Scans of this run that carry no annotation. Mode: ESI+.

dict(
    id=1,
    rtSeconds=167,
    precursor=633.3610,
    data={70.0298: 110, 86.0638: 175, 101.0404: 102, 131.0911: 48, 182.0599: 131, 183.1281: 929, 184.1315: 120, 211.1255: 1000, 212.1288: 138, 242.1336: 224, 247.0921: 174, 292.1166: 728, 293.1016: 633, 294.1045: 109, 306.2061: 72, 310.1281: 528, 311.1309: 108, 324.2172: 160, 339.1927: 600, 340.1944: 128, 341.2448: 65, 423.2178: 70, 452.2816: 220, 453.2831: 71, 503.2477: 84, 520.2739: 480, 521.2773: 173, 633.3617: 757}
)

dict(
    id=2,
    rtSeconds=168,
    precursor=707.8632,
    data={70.0297: 142, 143.0926: 260, 147.0517: 168, 171.0540: 162, 171.0903: 129, 183.1279: 120, 189.0659: 121, 197.1086: 169, 213.1050: 600, 229.1378: 166, 233.1115: 591, 244.1125: 129, 261.1089: 287, 268.1507: 120, 279.1201: 379, 298.1641: 309, 336.1452: 154, 357.2040: 125, 397.2377: 641, 398.2409: 142, 468.3148: 156, 478.2976: 130, 496.3097: 1000, 497.3125: 244, 539.2489: 123, 622.8083: 283, 623.3068: 299, 623.8076: 140}
)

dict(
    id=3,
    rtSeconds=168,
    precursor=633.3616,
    data={70.0299: 128, 86.0638: 202, 101.0405: 104, 126.0278: 52, 182.0600: 137, 183.1282: 938, 184.1312: 127, 211.1254: 1000, 212.1282: 141, 242.1338: 232, 247.0920: 180, 292.1166: 732, 293.1016: 654, 294.1040: 117, 306.2056: 73, 310.1280: 521, 311.1310: 99, 324.2171: 151, 339.1925: 593, 340.1944: 128, 341.2442: 57, 423.2172: 69, 452.2817: 225, 453.2830: 69, 503.2475: 71, 520.2739: 461, 521.2771: 155, 633.3610: 651}
)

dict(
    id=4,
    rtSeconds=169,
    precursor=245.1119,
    data={70.0298: 149, 98.0287: 56, 103.0238: 75, 120.0527: 481, 153.0415: 136, 154.0494: 1000, 155.0524: 46, 172.0895: 187, 217.1152: 76, 245.1121: 71}
)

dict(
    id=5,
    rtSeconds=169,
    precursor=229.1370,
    data={70.0299: 1000, 71.0342: 77, 84.0465: 58, 91.0217: 57, 103.0244: 70, 105.0395: 116, 109.0445: 65, 114.0275: 76, 125.0423: 73, 140.0278: 63, 144.0547: 95, 155.0357: 167, 170.0757: 49, 181.0777: 70, 183.0712: 70, 187.0651: 80}
)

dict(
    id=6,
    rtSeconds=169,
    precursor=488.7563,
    data={70.0299: 72, 136.0495: 206, 229.1373: 1000, 230.1403: 80, 235.1273: 142, 245.1121: 66}
)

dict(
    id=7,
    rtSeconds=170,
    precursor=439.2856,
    data={70.0298: 178, 86.0638: 96, 98.0291: 82, 126.0278: 86, 183.1279: 212, 195.0927: 45, 211.1251: 122, 229.1374: 1000, 230.1406: 149, 326.1965: 636, 327.1997: 127}
)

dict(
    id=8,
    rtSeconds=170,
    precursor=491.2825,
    data={70.0299: 227, 84.0480: 50, 116.0422: 134, 120.0528: 118, 129.0753: 155, 130.0231: 48, 136.0496: 562, 137.0529: 58, 147.0515: 95, 169.1110: 72, 183.1281: 78, 217.1152: 55, 226.1376: 71, 227.0851: 90, 229.1372: 1000, 230.1404: 150, 235.1273: 150, 244.1133: 169, 245.1126: 148, 408.2179: 40, 426.2280: 54}
)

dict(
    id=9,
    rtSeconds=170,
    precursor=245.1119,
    data={70.0300: 174, 98.0282: 66, 103.0238: 93, 120.0526: 529, 137.0446: 42, 153.0414: 130, 154.0496: 1000, 155.0519: 42, 172.0905: 189, 217.1148: 68, 245.1124: 55}
)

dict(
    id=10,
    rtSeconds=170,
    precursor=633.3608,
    data={70.0297: 234, 86.0636: 349, 120.0528: 176, 127.0589: 123, 129.0750: 275, 143.0929: 140, 155.0574: 216, 171.0544: 241, 182.0600: 112, 183.1282: 1000, 184.1310: 113, 189.0664: 427, 211.1253: 849, 212.1271: 149, 226.1014: 122, 242.1339: 165, 244.1131: 126, 247.0921: 134, 292.1164: 458, 293.1014: 483, 310.1280: 380, 324.2159: 123, 339.1925: 360, 340.1838: 120, 452.2827: 137, 520.2737: 264, 521.2708: 156, 633.3605: 403}
)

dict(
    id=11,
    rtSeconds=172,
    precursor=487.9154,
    data={70.0298: 277, 84.0114: 81, 84.0477: 262, 102.0244: 96, 115.0578: 77, 116.0422: 1000, 120.0527: 189, 129.0753: 473, 136.0497: 323, 169.1109: 335, 181.1119: 101, 197.1084: 157, 217.1152: 209, 226.1375: 420, 227.0851: 478, 228.0879: 68, 229.1373: 241, 233.1115: 72, 240.1178: 172, 244.1129: 164, 245.1122: 375, 258.1294: 86, 261.1079: 77, 326.1603: 122, 371.1670: 116, 371.1977: 86, 376.1606: 68, 389.1780: 204}
)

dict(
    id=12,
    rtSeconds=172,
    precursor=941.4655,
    data={155.0574: 130, 171.0544: 123, 183.1275: 161, 189.0662: 159, 211.1252: 139, 212.0847: 456, 226.1004: 87, 244.1125: 194, 268.1503: 82, 309.1445: 171, 326.1666: 103, 394.2386: 141, 422.2329: 311, 423.2369: 89, 439.2852: 92, 479.2567: 88, 502.2479: 998, 503.2498: 202, 650.3508: 108, 696.3275: 85, 713.3484: 1000, 714.3513: 394, 715.3550: 90, 731.3773: 93, 731.8787: 76, 938.5342: 88, 939.4745: 107, 941.4664: 521}
)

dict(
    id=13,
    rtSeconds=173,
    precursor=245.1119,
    data={70.0298: 144, 98.0291: 170, 103.0239: 82, 120.0527: 721, 121.0559: 42, 153.0416: 131, 154.0495: 1000, 155.0530: 46, 172.0896: 178, 217.1154: 61, 245.1119: 74}
)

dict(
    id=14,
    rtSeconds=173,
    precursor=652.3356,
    data={70.0299: 82, 136.0496: 194, 183.1280: 243, 211.1255: 346, 212.1284: 54, 233.1114: 131, 261.1086: 94, 279.1201: 1000, 280.1233: 189, 374.1983: 125, 442.1911: 119, 539.2475: 43, 652.3340: 174}
)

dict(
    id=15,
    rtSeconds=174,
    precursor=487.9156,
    data={70.0300: 142, 84.0477: 104, 116.0421: 334, 120.0528: 165, 129.0753: 191, 136.0498: 115, 169.1110: 141, 197.1084: 66, 217.1152: 127, 226.1375: 157, 227.0850: 153, 229.1371: 42, 240.1179: 68, 245.1123: 1000, 246.1154: 170, 263.1241: 119, 326.1603: 54, 389.1782: 64, 389.2092: 69}
)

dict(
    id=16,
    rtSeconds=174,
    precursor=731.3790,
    data={70.0299: 100, 84.0476: 192, 116.0420: 381, 129.0753: 346, 169.1109: 187, 171.0539: 106, 189.0661: 79, 197.1086: 153, 215.1033: 87, 226.1375: 262, 227.0854: 713, 228.0871: 93, 240.1176: 219, 245.1072: 150, 258.1298: 90, 302.1584: 104, 326.1605: 228, 371.1676: 129, 389.1779: 366, 441.2293: 172, 489.2325: 154, 633.3124: 193, 634.3178: 81, 673.8450: 258, 674.3461: 254, 674.8480: 136, 714.3854: 149, 731.3788: 1000}
)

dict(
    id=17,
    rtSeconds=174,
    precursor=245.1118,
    data={70.0300: 155, 98.0289: 174, 103.0240: 98, 120.0527: 812, 121.0559: 53, 153.0416: 138, 154.0495: 1000, 155.0526: 56, 172.0896: 181, 217.1146: 64, 245.1119: 70}
)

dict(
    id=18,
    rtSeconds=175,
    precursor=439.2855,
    data={70.0297: 223, 86.0638: 142, 98.0290: 72, 126.0275: 84, 183.1279: 624, 184.1313: 70, 211.1251: 316, 229.1373: 1000, 230.1405: 146, 272.1208: 57, 326.1961: 539, 327.1989: 110}
)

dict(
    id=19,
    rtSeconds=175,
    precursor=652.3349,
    data={70.0299: 104, 86.0636: 42, 136.0496: 205, 183.1281: 237, 211.1255: 348, 212.1286: 56, 233.1115: 141, 261.1087: 96, 279.1203: 1000, 280.1236: 186, 374.1987: 122, 442.1922: 110, 652.3348: 142}
)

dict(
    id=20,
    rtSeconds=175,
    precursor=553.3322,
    data={70.0299: 65, 86.0638: 44, 155.0939: 54, 183.0916: 44, 195.0929: 47, 200.1198: 285, 228.1169: 73, 229.1374: 918, 230.1404: 132, 326.1964: 1000, 327.1994: 224}
)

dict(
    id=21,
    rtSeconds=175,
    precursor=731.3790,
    data={70.0298: 163, 116.0421: 209, 120.0530: 105, 129.0755: 246, 155.0570: 99, 169.1116: 114, 171.0541: 166, 189.0656: 112, 217.1153: 226, 226.1371: 274, 227.0854: 489, 229.1378: 150, 233.1474: 123, 240.1187: 115, 244.1496: 940, 245.1087: 131, 261.1451: 100, 302.1595: 301, 326.1610: 151, 340.1229: 161, 344.1718: 579, 345.1755: 105, 389.1784: 181, 389.2097: 204, 488.2826: 172, 673.8452: 132, 674.3484: 121, 731.3729: 1000}
)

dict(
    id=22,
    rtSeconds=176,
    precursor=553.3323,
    data={70.0299: 71, 86.0638: 51, 126.0285: 41, 155.0940: 56, 183.0915: 43, 195.0924: 51, 200.1196: 288, 201.1228: 41, 228.1172: 74, 229.1374: 941, 230.1408: 133, 326.1963: 1000, 327.1997: 218}
)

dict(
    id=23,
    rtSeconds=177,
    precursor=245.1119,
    data={70.0300: 145, 98.0291: 183, 103.0238: 109, 120.0528: 794, 121.0563: 48, 153.0406: 147, 154.0493: 1000, 172.0898: 169, 217.1144: 55, 245.1109: 63}
)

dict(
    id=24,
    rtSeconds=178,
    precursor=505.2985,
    data={70.0299: 363, 86.0637: 70, 119.0209: 76, 120.0528: 229, 127.0594: 83, 129.0752: 134, 130.0595: 71, 136.0496: 1000, 137.0526: 88, 147.0880: 175, 155.0574: 563, 183.1280: 481, 217.1152: 463, 218.1184: 62, 226.1375: 118, 229.1371: 947, 230.1401: 140, 233.1113: 193, 240.1542: 154, 244.1494: 597, 245.1125: 158, 249.1438: 125, 252.1188: 245, 261.1082: 140, 337.2130: 580, 338.2160: 96, 365.2090: 269, 484.2877: 78}
)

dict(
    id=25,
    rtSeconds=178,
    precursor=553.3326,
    data={70.0300: 111, 86.0636: 63, 126.0274: 50, 129.0754: 56, 155.0936: 47, 169.1110: 56, 183.0915: 42, 183.1280: 156, 195.0928: 51, 197.1082: 47, 200.1195: 267, 211.1250: 173, 228.1168: 75, 229.1373: 896, 230.1404: 135, 247.0949: 304, 263.1244: 92, 326.1964: 1000, 327.1993: 203, 360.1820: 61}
)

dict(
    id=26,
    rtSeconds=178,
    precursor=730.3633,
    data={70.0299: 272, 86.0638: 188, 120.0524: 157, 127.0590: 156, 129.0754: 315, 136.0491: 188, 155.0576: 263, 171.0541: 332, 183.1279: 312, 189.0663: 150, 197.1092: 123, 211.1247: 221, 217.1150: 425, 226.1020: 182, 226.1379: 298, 227.0856: 187, 229.1377: 152, 244.1126: 289, 244.1493: 1000, 245.1122: 193, 245.1528: 162, 302.1587: 410, 337.2142: 135, 340.1225: 165, 488.2812: 124, 608.3755: 137, 728.4075: 125, 730.3629: 701}
)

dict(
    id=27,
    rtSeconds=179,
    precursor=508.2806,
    data={70.0298: 311, 86.0636: 96, 120.0527: 229, 129.0753: 143, 136.0496: 931, 137.0528: 103, 147.0879: 152, 155.0574: 399, 183.1280: 370, 217.1153: 604, 218.1184: 105, 226.1374: 146, 229.1373: 1000, 230.1407: 184, 233.1115: 283, 240.1541: 111, 244.1494: 749, 245.1119: 215, 245.1524: 116, 249.1436: 126, 252.1185: 239, 261.1083: 270, 304.6794: 94, 337.2133: 669, 338.2160: 141, 365.2092: 387, 426.7458: 96, 484.2872: 93}
)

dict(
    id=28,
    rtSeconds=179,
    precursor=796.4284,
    data={70.0297: 40, 101.0405: 68, 136.0495: 92, 182.0599: 43, 183.1281: 400, 184.1315: 47, 211.1255: 292, 212.1285: 42, 242.1339: 90, 247.0921: 64, 249.1444: 140, 277.1410: 138, 292.1165: 414, 293.1012: 387, 294.1046: 67, 310.1280: 498, 311.1310: 86, 339.1927: 573, 340.1946: 116, 374.1985: 92, 423.2181: 52, 502.2629: 57, 503.2513: 52, 520.2737: 1000, 521.2762: 336, 522.2800: 57, 796.4271: 65}
)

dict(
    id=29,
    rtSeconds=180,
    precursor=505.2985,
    data={70.0298: 399, 86.0636: 129, 119.0206: 80, 120.0527: 305, 127.0596: 140, 129.0754: 205, 130.0599: 78, 136.0497: 1000, 137.0526: 80, 147.0877: 166, 155.0576: 629, 183.1282: 519, 215.1198: 76, 217.1151: 493, 226.1375: 168, 229.1374: 676, 230.1408: 97, 233.1112: 185, 240.1544: 166, 244.1495: 606, 245.1119: 181, 249.1433: 102, 252.1189: 256, 261.1076: 152, 337.2130: 564, 338.2161: 100, 365.2094: 292, 484.2874: 77}
)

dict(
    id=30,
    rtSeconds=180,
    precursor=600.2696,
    data={70.0297: 608, 86.0638: 752, 102.0247: 508, 116.0421: 544, 120.0528: 442, 129.0752: 455, 136.0498: 423, 155.0577: 415, 169.1111: 361, 171.0536: 323, 181.0758: 535, 183.1280: 939, 197.1083: 815, 209.0728: 547, 211.1248: 751, 215.1206: 475, 217.1151: 548, 226.1003: 383, 226.1375: 499, 227.0852: 646, 243.1183: 286, 244.1138: 305, 245.1113: 413, 263.1254: 481, 338.1246: 719, 392.2088: 317, 423.2160: 322, 489.2669: 1000}
)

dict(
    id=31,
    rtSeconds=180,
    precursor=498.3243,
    data={70.0297: 58, 86.0637: 52, 127.0593: 476, 128.0627: 41, 155.0574: 1000, 156.0606: 99, 183.1277: 86, 229.1373: 76, 231.1528: 43, 240.1541: 214, 268.1508: 272, 269.1538: 51, 339.2285: 85, 367.2247: 44}
)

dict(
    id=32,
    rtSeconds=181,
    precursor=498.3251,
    data={70.0299: 62, 86.0638: 55, 127.0595: 517, 128.0624: 45, 155.0575: 1000, 156.0603: 98, 183.1279: 84, 240.1542: 186, 268.1509: 239, 269.1542: 47, 339.2285: 67}
)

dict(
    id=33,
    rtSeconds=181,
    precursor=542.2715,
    data={70.0298: 259, 84.0479: 123, 86.0637: 62, 120.0529: 124, 127.0595: 65, 129.0753: 166, 136.0497: 173, 155.0574: 106, 166.0634: 103, 169.1109: 360, 181.0757: 96, 183.1281: 73, 197.1087: 167, 200.1194: 154, 209.0735: 64, 215.1207: 217, 217.1150: 116, 226.1379: 176, 240.1175: 70, 245.1124: 81, 261.1085: 60, 263.1239: 1000, 264.1273: 179, 326.1599: 117, 341.1727: 88, 405.1736: 120, 519.2563: 76, 519.7580: 52}
)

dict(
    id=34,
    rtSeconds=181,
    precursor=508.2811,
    data={70.0296: 413, 86.0641: 209, 120.0527: 424, 127.0594: 347, 129.0755: 240, 136.0496: 1000, 155.0574: 815, 156.0549: 210, 183.1280: 498, 185.1437: 188, 211.1261: 144, 213.1406: 140, 217.1153: 704, 226.1375: 187, 229.1369: 492, 233.1117: 424, 240.1539: 217, 244.1493: 721, 245.1125: 311, 252.1184: 282, 253.1149: 357, 261.1085: 373, 268.1512: 154, 326.1967: 139, 337.2135: 723, 338.2164: 162, 365.2093: 445, 399.1946: 149}
)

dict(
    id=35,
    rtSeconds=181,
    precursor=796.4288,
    data={70.0297: 115, 86.0637: 131, 136.0491: 146, 155.0573: 124, 169.1112: 124, 171.0540: 125, 183.1279: 585, 189.0661: 97, 211.1252: 404, 226.1006: 108, 229.1376: 105, 242.1336: 122, 244.1125: 131, 247.0920: 103, 249.1442: 158, 254.1351: 167, 263.1244: 100, 277.1412: 148, 292.1163: 457, 293.1010: 421, 310.1281: 515, 326.1959: 166, 339.1924: 620, 340.1924: 128, 374.1978: 108, 520.2728: 1000, 521.2748: 345, 737.3995: 96}
)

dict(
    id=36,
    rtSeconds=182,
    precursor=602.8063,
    data={70.0298: 191, 104.0227: 261, 116.0420: 840, 120.0527: 225, 129.0752: 161, 136.0497: 214, 169.1110: 185, 181.0758: 146, 183.1281: 133, 197.1087: 130, 201.0862: 185, 211.1251: 115, 217.1154: 416, 226.1375: 433, 227.0849: 1000, 228.0882: 130, 229.0841: 209, 245.1109: 286, 326.1599: 221, 376.1603: 398, 377.1641: 97, 389.2108: 203, 431.2145: 101, 441.2296: 146, 489.2651: 161, 545.2728: 122, 585.3376: 101, 602.8057: 98}
)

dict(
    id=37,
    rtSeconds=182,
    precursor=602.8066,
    data={70.0300: 271, 104.0229: 328, 116.0421: 934, 120.0528: 290, 129.0755: 172, 136.0497: 500, 159.0891: 220, 169.1111: 241, 181.0755: 159, 183.1279: 217, 187.0862: 124, 197.1087: 162, 201.0863: 208, 211.1255: 171, 217.1152: 551, 226.1374: 515, 227.0853: 1000, 228.0876: 137, 229.0839: 216, 244.1495: 156, 245.1112: 354, 326.1598: 260, 337.2133: 135, 376.1608: 390, 389.2099: 222, 441.2289: 169, 489.2651: 130, 545.2724: 129}
)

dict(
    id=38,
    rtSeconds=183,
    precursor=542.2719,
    data={70.0297: 282, 84.0480: 124, 86.0638: 69, 120.0529: 146, 129.0753: 199, 136.0495: 179, 155.0572: 105, 166.0636: 99, 169.1111: 363, 181.0754: 96, 183.1275: 109, 195.0931: 60, 197.1086: 191, 200.1197: 113, 209.0737: 63, 211.1250: 74, 215.1203: 183, 217.1156: 132, 226.1377: 170, 240.1174: 68, 245.1122: 86, 261.1080: 62, 263.1242: 1000, 264.1276: 165, 326.1600: 116, 341.1717: 106, 405.1735: 117, 519.2573: 72}
)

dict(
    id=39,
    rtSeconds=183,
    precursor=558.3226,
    data={70.0301: 230, 86.0636: 66, 120.0528: 106, 126.0277: 65, 129.0755: 86, 136.0498: 553, 155.0577: 227, 171.1274: 88, 183.1283: 339, 195.0925: 69, 200.0833: 66, 211.1249: 168, 217.1154: 307, 229.1372: 178, 230.1405: 101, 235.1268: 187, 244.1494: 253, 245.1120: 101, 252.1187: 109, 263.1244: 1000, 264.1278: 197, 326.1957: 75, 327.1992: 123, 337.2135: 302, 338.2152: 68, 360.1822: 842, 361.1856: 216, 365.2092: 181}
)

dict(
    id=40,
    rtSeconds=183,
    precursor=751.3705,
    data={70.0298: 125, 116.0422: 63, 120.0528: 92, 136.0497: 219, 155.0574: 61, 166.0635: 284, 169.1110: 268, 181.0757: 94, 197.1084: 326, 209.0728: 151, 227.0850: 108, 233.1112: 383, 261.1080: 528, 262.1105: 97, 263.1242: 879, 264.1275: 163, 326.1597: 623, 327.1633: 123, 342.1718: 135, 360.1820: 299, 361.1863: 63, 374.1619: 108, 392.1742: 131, 461.2351: 210, 489.2303: 1000, 490.2343: 311, 588.3001: 105, 751.3692: 757}
)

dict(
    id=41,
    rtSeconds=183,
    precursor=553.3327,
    data={70.0299: 107, 86.0637: 52, 126.0276: 53, 136.0495: 99, 155.0575: 48, 155.0939: 48, 183.0913: 45, 183.1278: 100, 195.0929: 58, 200.1197: 248, 211.1249: 64, 217.1152: 52, 228.1165: 64, 229.1374: 974, 230.1403: 131, 244.1497: 46, 263.1241: 139, 326.1964: 1000, 327.1992: 205, 337.2134: 50, 360.1822: 102}
)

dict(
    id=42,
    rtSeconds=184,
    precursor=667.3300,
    data={70.0300: 207, 116.0421: 851, 129.0757: 142, 136.0494: 144, 167.0588: 267, 169.1108: 127, 183.1284: 176, 185.0711: 548, 211.1255: 141, 217.1152: 819, 218.1189: 136, 226.1012: 206, 226.1374: 562, 227.0852: 1000, 228.0876: 139, 233.0786: 704, 245.1109: 498, 261.0751: 289, 326.1609: 239, 389.2097: 206, 392.2112: 115, 441.2298: 190, 479.7513: 185, 480.2531: 118, 537.2841: 288, 537.7855: 201, 585.3389: 141, 633.3394: 198}
)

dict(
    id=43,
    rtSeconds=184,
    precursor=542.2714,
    data={70.0299: 351, 84.0477: 124, 86.0638: 130, 120.0526: 221, 129.0756: 248, 136.0493: 217, 155.0578: 92, 166.0637: 115, 169.1111: 385, 181.0760: 102, 183.1278: 138, 197.1079: 200, 200.1196: 168, 209.0736: 74, 211.1252: 115, 215.1202: 324, 217.1152: 153, 226.1377: 197, 229.1368: 75, 240.1169: 74, 244.1127: 73, 245.1118: 99, 263.1237: 1000, 264.1270: 183, 326.1600: 114, 341.1713: 89, 360.1829: 104, 405.1737: 108}
)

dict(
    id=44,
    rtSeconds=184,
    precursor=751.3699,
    data={70.0298: 186, 120.0524: 144, 136.0495: 275, 155.0573: 98, 166.0633: 292, 169.1108: 322, 171.0545: 130, 181.0757: 128, 197.1089: 387, 209.0728: 184, 227.0844: 148, 233.1114: 403, 244.1132: 105, 261.1086: 623, 262.1114: 112, 263.1241: 958, 264.1275: 154, 326.1601: 669, 327.1633: 141, 342.1714: 132, 360.1828: 320, 374.1615: 110, 392.1731: 143, 461.2341: 185, 489.2297: 1000, 490.2342: 305, 588.3007: 113, 751.3688: 775}
)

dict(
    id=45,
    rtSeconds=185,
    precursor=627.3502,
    data={70.0295: 198, 120.0527: 204, 127.0593: 176, 155.0575: 736, 183.1282: 459, 211.1254: 201, 217.1150: 429, 229.1372: 1000, 230.1405: 142, 240.1543: 193, 245.1123: 319, 252.1182: 229, 268.1504: 178, 286.1631: 424, 302.1373: 145, 337.2134: 576, 338.2163: 121, 365.2090: 418, 366.2124: 109, 383.2200: 923, 384.2228: 230, 399.1950: 134, 480.2767: 149, 484.2870: 364, 485.2910: 125, 512.2836: 283, 513.2864: 102, 627.3497: 563}
)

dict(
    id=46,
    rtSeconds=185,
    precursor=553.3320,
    data={70.0302: 205, 84.0481: 54, 86.0637: 112, 110.0420: 84, 116.0418: 58, 120.0524: 102, 126.0276: 54, 129.0753: 137, 136.0499: 154, 155.0572: 83, 183.1282: 253, 187.0872: 83, 195.0926: 64, 197.1082: 57, 200.0837: 60, 200.1199: 151, 201.1039: 97, 211.1252: 150, 217.1152: 94, 226.1366: 61, 229.1373: 959, 230.1400: 115, 244.1486: 58, 263.1237: 293, 326.1965: 1000, 327.1993: 205, 337.2118: 60, 360.1820: 225}
)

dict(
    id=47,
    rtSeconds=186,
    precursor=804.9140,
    data={70.0297: 49, 84.0478: 54, 129.0755: 105, 166.0633: 113, 169.1111: 50, 197.1084: 45, 209.0732: 57, 215.1028: 42, 226.1378: 84, 240.1178: 86, 263.1240: 1000, 264.1275: 181, 326.1606: 74, 371.1666: 55, 374.1627: 52, 389.1777: 185, 392.1735: 50, 588.3024: 76, 633.3108: 80, 673.8455: 67, 674.3456: 61, 714.3834: 61, 804.9130: 837}
)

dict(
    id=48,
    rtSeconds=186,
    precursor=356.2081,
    data={70.0298: 72, 84.0113: 370, 86.0635: 890, 87.0674: 54, 110.0410: 44, 120.0522: 70, 129.0388: 453, 129.0753: 43, 130.0407: 46, 132.0754: 258, 169.1104: 79, 197.1084: 1000, 198.1116: 102}
)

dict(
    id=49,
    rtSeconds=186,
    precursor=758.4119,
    data={70.0299: 47, 199.0878: 101, 217.1151: 206, 227.0851: 296, 229.1005: 65, 245.1113: 147, 247.1127: 51, 268.1509: 105, 302.1584: 145, 326.1602: 48, 344.1714: 1000, 345.1745: 194, 491.2458: 69, 588.3012: 295, 589.3043: 120, 758.4106: 64}
)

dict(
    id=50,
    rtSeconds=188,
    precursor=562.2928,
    data={70.0299: 120, 120.0527: 187, 129.0754: 74, 166.0636: 109, 169.1110: 68, 181.0759: 52, 197.1084: 59, 209.0730: 72, 217.1153: 97, 226.1376: 167, 245.1121: 66, 263.1241: 1000, 264.1276: 188, 326.1604: 110, 373.2148: 102, 389.2104: 67, 489.2330: 48, 518.2710: 40, 536.2841: 191, 537.2877: 75}
)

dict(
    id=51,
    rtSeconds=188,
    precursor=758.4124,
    data={70.0297: 70, 120.0529: 52, 171.0904: 44, 199.0878: 118, 217.1152: 224, 227.0851: 314, 228.0881: 45, 229.1006: 81, 229.1369: 40, 244.1127: 55, 245.1119: 166, 247.1134: 51, 263.1242: 86, 268.1509: 103, 302.1582: 90, 326.1600: 56, 344.1716: 1000, 345.1749: 187, 387.2301: 42, 471.2200: 42, 491.2462: 76, 588.3019: 279, 589.3052: 106, 758.4125: 64}
)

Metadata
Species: Propionibacterium sp.
MS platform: impact HD
Study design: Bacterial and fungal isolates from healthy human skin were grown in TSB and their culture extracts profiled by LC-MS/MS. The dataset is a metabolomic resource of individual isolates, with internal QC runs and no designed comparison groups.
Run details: extract: SPE HLB, 100% MeOH elution; medium: TSB; material: culture extract of skin isolate; setting: human skin isolate
Title: Human Skin Microbiome Isolates
